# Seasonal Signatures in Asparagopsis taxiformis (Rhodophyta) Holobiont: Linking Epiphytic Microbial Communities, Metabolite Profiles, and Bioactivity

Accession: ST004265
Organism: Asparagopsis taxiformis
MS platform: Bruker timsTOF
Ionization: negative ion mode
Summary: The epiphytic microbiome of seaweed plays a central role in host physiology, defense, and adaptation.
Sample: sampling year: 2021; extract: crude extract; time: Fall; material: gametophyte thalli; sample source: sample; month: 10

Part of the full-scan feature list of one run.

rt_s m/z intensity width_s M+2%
430 842.841 2.2e3 14 -
432 714.929 3.8e3 13 -
434 441.252 2.7e3 5 -
435 242.790 4.0e3 16 -
435 415.226 3.7e3 18 -
435 422.906 3.2e3 7 -
435 420.908 2.4e3 7 -
435 319.231 1.9e3 14 -
435 383.244 1.8e3 10 -
435 124.925 1.6e3 4 -
435 417.224 1.4e3 6 -
436 240.793 3.2e3 11 -
436 326.270 2.7e3 5 -
436 249.186 2.4e3 4 -
436 162.960 1.7e3 24 -
436 126.921 1.4e3 8 -
437 509.289 1.7e3 8 -
438 784.866 1.7e3 5 -
438 291.164 1.7e3 8 -
439 299.259 1.5e3 9 -
440 529.799 1.7e3 8 -
440 497.150 1.5e3 14 -
443 754.918 1.6e3 11 -
443 126.936 1.5e3 24 -
443 170.845 1.3e3 13 -
445 693.191 3.0e3 6 -
446 759.340 4.0e3 6 -
446 323.259 2.3e3 4 -
446 914.775 1.4e3 12 -
448 764.920 2.8e3 9 -
448 688.922 2.7e3 9 -
448 653.302 2.5e3 4 -
448 912.778 2.2e3 16 -
448 686.924 2.0e3 9 -
448 100.986 1.2e3 11 -
449 457.741 3.5e3 20 -
449 628.980 3.4e3 12 -
449 597.042 3.3e3 5 -
449 593.047 2.8e3 5 -
449 706.924 2.6e3 12 -
449 736.907 1.9e3 10 -
449 644.971 1.6e3 10 -
449 708.922 1.2e3 5 -
450 671.163 1.3e3 8 -
451 517.386 3.5e3 8 -
451 418.293 3.0e3 8 -
451 455.385 2.9e3 9 -
452 441.370 2.5e3 7 -
452 799.388 2.0e3 7 -
452 705.352 1.8e3 5 -
455 844.855 2.4e3 8 -
455 657.385 1.7e3 8 -
456 701.299 1.8e3 4 -
457 545.417 1.6e3 5 -
459 174.841 1.2e3 17 -
460 321.244 2.5e3 7 -
460 334.897 1.4e3 9 -
461 621.220 2.4e3 11 -
462 876.801 3.4e3 13 -
462 425.258 3.0e3 5 -
462 878.800 1.4e3 5 -
463 850.795 4.0e3 9 -
463 642.975 3.2e3 17 -
463 554.346 2.4e3 11 -
465 848.798 2.9e3 7 -
465 240.792 2.7e3 46 -
465 362.223 2.3e3 7 -
465 852.792 2.2e3 6 -
465 868.797 2.1e3 11 -
465 870.794 1.8e3 5 -
466 534.786 1.7e3 7 -
466 532.789 1.6e3 6 -
468 471.756 2.2e3 19 -
468 688.941 1.8e3 6 -
470 447.138 3.0e3 10 -
471 630.995 3.6e3 9 -
471 708.939 2.4e3 10 -
471 690.939 2.0e3 9 -
471 580.363 1.7e3 10 -
472 644.988 3.5e3 10 -
472 184.864 2.3e3 60 -
472 646.987 2.2e3 11 -
473 369.231 2.8e3 10 -
473 309.244 1.9e3 7 -
478 301.218 4.0e3 6 -
478 309.205 3.5e3 5 -
478 295.189 2.8e3 7 -
478 140.978 1.1e3 12 -
479 267.194 2.7e3 5 -
479 383.175 1.4e3 15 -
481 619.235 3.6e3 5 -
481 535.287 2.7e3 6 -
481 170.845 1.6e3 73 -
481 367.163 1.5e3 10 -
481 463.298 1.4e3 9 -
482 557.830 1.9e3 10 -
487 250.145 3.0e3 5 -
487 485.772 2.5e3 19 -
488 367.215 2.6e3 10 -
488 174.841 1.8e3 15 -
490 449.222 3.0e3 5 -
492 315.210 1.5e3 4 -
493 666.059 4.0e3 6 -
493 898.797 2.8e3 7 -
493 429.247 2.0e3 64 -
494 862.804 1.9e3 10 -
494 900.793 1.8e3 5 -
494 517.078 1.6e3 5 -
494 405.282 1.5e3 6 -
495 311.259 2.0e3 6 -
497 543.372 3.3e3 6 -
497 114.934 1.2e3 16 -
499 583.512 1.8e3 9 -
501 443.142 2.0e3 46 -
501 571.845 2.0e3 10 -
502 433.332 1.7e3 5 -
503 302.220 3.7e3 9 -
506 438.820 3.0e3 5 -
506 499.788 2.6e3 12 -
506 495.316 2.2e3 7 -
507 511.327 1.9e3 16 -
510 451.067 1.8e3 5 -
511 752.877 3.9e3 12 -
511 414.907 3.5e3 5 -
511 525.343 2.9e3 30 -
511 499.070 2.3e3 9 -
511 724.890 1.9e3 13 -
511 706.888 1.7e3 7 -
511 726.888 1.3e3 6 -
513 301.217 3.2e3 13 -
513 754.873 2.5e3 15 -
513 664.936 1.8e3 12 -
513 687.959 1.7e3 8 -
514 239.202 3.7e3 8 -
514 433.332 2.2e3 6 -
514 272.232 1.9e3 57 -
515 677.367 3.6e3 6 -
515 343.268 2.3e3 112 -
516 541.835 1.1e3 13 -
519 916.746 3.7e3 6 -
519 824.811 3.5e3 6 -
519 802.895 3.1e3 19 -
519 535.025 2.7e3 10 -
519 822.814 2.6e3 11 -
519 533.029 2.5e3 8 -
519 585.861 2.2e3 15 -
520 790.832 3.4e3 8 -
520 914.750 3.2e3 8 -
520 826.808 2.3e3 5 -
522 862.820 3.4e3 7 -
522 770.886 2.8e3 6 -
522 734.907 2.8e3 8 -
522 810.927 1.5e3 5 -
523 855.493 3.3e3 30 -
523 513.804 2.8e3 17 -
523 871.488 1.9e3 23 -
523 894.831 1.7e3 16 -
523 403.289 1.4e3 18 -
526 522.384 2.0e3 15 -
526 365.219 1.8e3 31 -
527 501.083 1.9e3 14 -
527 355.056 1.8e3 21 -
527 196.843 1.5e3 7 -
529 341.270 3.0e3 6 -
529 841.604 2.1e3 68 -
529 534.381 1.7e3 16 -
530 368.317 2.4e3 6 -
530 414.322 1.8e3 6 -
532 467.232 3.4e3 60 -
532 174.841 1.3e3 23 -
533 569.866 1.4e3 23 -
535 754.892 3.1e3 13 -
535 756.890 2.4e3 12 -
535 423.028 1.4e3 19 -
536 637.336 3.3e3 9 -
536 439.172 2.5e3 7 -
536 599.877 2.1e3 7 -
536 666.950 1.7e3 10 -
536 496.282 1.7e3 29 -
536 355.321 1.5e3 7 -
536 935.419 1.4e3 7 -
538 355.212 3.3e3 7 -
538 527.819 3.2e3 15 -
538 293.248 1.8e3 11 -
538 367.163 1.6e3 33 -
538 668.317 1.2e3 18 -
540 516.289 3.9e3 34 -
540 411.170 2.1e3 165 -
540 666.303 1.9e3 29 -
540 673.297 1.2e3 7 -
544 476.276 2.1e3 28 -
544 812.470 1.8e3 7 -
544 297.244 1.7e3 88 -
544 766.936 1.7e3 12 -
545 410.266 2.4e3 50 -
547 236.106 1.5e3 15 -
547 755.567 1.4e3 40 -
547 923.303 1.3e3 9 -
547 489.190 1.2e3 16 -
549 349.237 3.4e3 7 -
